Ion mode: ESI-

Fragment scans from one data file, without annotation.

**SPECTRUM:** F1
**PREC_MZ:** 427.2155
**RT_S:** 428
| m/e | INTENSITY |
| :--- | :--- |
| 99.9259 | 12 |
| 115.9208 | 21 |
| 116.9286 | 24 |
| 409.2056 | 11 |
| 427.2164 | 100 |
$$$$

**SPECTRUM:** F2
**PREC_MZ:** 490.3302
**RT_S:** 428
| m/e | INTENSITY |
| :--- | :--- |
| 265.2172 | 11 |
| 454.3538 | 44 |
| 490.3326 | 100 |
$$$$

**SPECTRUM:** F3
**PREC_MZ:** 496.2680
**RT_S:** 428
| m/e | INTENSITY |
| :--- | :--- |
| 496.2680 | 100 |
$$$$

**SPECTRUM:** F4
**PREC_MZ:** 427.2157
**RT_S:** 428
| m/e | INTENSITY |
| :--- | :--- |
| 327.2906 | 100 |
| 328.2939 | 21 |
| 427.2158 | 6 |
$$$$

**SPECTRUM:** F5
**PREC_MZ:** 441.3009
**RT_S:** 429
| m/e | INTENSITY |
| :--- | :--- |
| 69.0343 | 5 |
| 323.2742 | 4 |
| 325.2539 | 7 |
| 327.2697 | 14 |
| 353.2856 | 12 |
| 361.2905 | 4 |
| 379.3032 | 8 |
| 397.3173 | 12 |
| 423.2920 | 4 |
| 441.3052 | 100 |
$$$$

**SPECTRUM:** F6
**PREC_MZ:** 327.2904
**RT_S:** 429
| m/e | INTENSITY |
| :--- | :--- |
| 327.1841 | 4 |
| 327.2910 | 100 |
$$$$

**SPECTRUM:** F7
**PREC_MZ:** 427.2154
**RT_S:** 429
| m/e | INTENSITY |
| :--- | :--- |
| 99.9257 | 12 |
| 115.9205 | 18 |
| 116.9284 | 24 |
| 409.2057 | 11 |
| 427.2151 | 100 |
$$$$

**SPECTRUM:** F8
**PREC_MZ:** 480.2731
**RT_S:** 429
| m/e | INTENSITY |
| :--- | :--- |
| 480.2731 | 100 |
$$$$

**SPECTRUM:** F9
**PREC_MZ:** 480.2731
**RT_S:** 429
| m/e | INTENSITY |
| :--- | :--- |
| 152.9959 | 9 |
| 255.2332 | 100 |
| 283.2645 | 17 |
| 480.2686 | 93 |
$$$$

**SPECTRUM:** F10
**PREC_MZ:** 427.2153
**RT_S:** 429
| m/e | INTENSITY |
| :--- | :--- |
| 99.9258 | 53 |
| 115.9208 | 59 |
| 116.9286 | 100 |
| 409.2060 | 21 |
| 427.2163 | 93 |
$$$$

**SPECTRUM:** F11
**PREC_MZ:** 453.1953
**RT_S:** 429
| m/e | INTENSITY |
| :--- | :--- |
| 453.1953 | 100 |
$$$$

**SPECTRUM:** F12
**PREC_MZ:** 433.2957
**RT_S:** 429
| m/e | INTENSITY |
| :--- | :--- |
| 433.2957 | 100 |
$$$$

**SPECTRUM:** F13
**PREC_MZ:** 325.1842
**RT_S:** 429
| m/e | INTENSITY |
| :--- | :--- |
| 325.1841 | 100 |
$$$$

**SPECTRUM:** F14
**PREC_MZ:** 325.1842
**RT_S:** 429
| m/e | INTENSITY |
| :--- | :--- |
| 325.1845 | 100 |
| 325.2471 | 9 |
$$$$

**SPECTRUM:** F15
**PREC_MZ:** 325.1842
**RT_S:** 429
| m/e | INTENSITY |
| :--- | :--- |
| 325.1845 | 100 |
| 325.2762 | 6 |
$$$$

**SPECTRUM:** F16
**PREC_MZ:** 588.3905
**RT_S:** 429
| m/e | INTENSITY |
| :--- | :--- |
| 588.3903 | 100 |
$$$$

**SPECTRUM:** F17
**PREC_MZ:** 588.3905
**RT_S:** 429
| m/e | INTENSITY |
| :--- | :--- |
| 130.0874 | 51 |
| 588.3914 | 100 |
$$$$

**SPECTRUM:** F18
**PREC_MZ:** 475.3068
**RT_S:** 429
| m/e | INTENSITY |
| :--- | :--- |
| 475.3062 | 100 |
$$$$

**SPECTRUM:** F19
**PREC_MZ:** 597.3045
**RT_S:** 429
| m/e | INTENSITY |
| :--- | :--- |
| 597.3045 | 100 |
$$$$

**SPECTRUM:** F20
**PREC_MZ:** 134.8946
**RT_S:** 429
| m/e | INTENSITY |
| :--- | :--- |
| 99.9258 | 2 |
| 134.8949 | 100 |
$$$$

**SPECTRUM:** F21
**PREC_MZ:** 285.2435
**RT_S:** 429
| m/e | INTENSITY |
| :--- | :--- |
| 59.0135 | 55 |
| 285.2438 | 100 |
$$$$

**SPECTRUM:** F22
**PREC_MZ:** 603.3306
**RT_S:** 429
| m/e | INTENSITY |
| :--- | :--- |
| 603.3306 | 100 |
$$$$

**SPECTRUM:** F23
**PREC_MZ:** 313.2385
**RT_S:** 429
| m/e | INTENSITY |
| :--- | :--- |
| 313.2385 | 100 |
$$$$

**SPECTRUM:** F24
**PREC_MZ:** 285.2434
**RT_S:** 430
| m/e | INTENSITY |
| :--- | :--- |
| 59.0135 | 100 |
| 285.2437 | 71 |
$$$$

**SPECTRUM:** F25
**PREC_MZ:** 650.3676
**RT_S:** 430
| m/e | INTENSITY |
| :--- | :--- |
| 650.3678 | 100 |
$$$$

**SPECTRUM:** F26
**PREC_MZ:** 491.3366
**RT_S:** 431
| m/e | INTENSITY |
| :--- | :--- |
| 445.3328 | 100 |
$$$$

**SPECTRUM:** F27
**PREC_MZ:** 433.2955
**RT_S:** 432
| m/e | INTENSITY |
| :--- | :--- |
| 78.9589 | 13 |
| 152.9958 | 100 |
| 171.0064 | 5 |
| 389.3064 | 8 |
| 433.2972 | 34 |
$$$$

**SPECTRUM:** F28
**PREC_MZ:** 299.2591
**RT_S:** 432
| m/e | INTENSITY |
| :--- | :--- |
| 253.2539 | 12 |
| 281.2489 | 6 |
| 299.2594 | 100 |
$$$$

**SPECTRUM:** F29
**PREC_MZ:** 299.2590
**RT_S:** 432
| m/e | INTENSITY |
| :--- | :--- |
| 253.2539 | 13 |
| 281.2487 | 6 |
| 299.2594 | 100 |
$$$$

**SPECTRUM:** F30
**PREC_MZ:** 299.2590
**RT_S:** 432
| m/e | INTENSITY |
| :--- | :--- |
| 253.2533 | 18 |
| 299.2589 | 100 |
$$$$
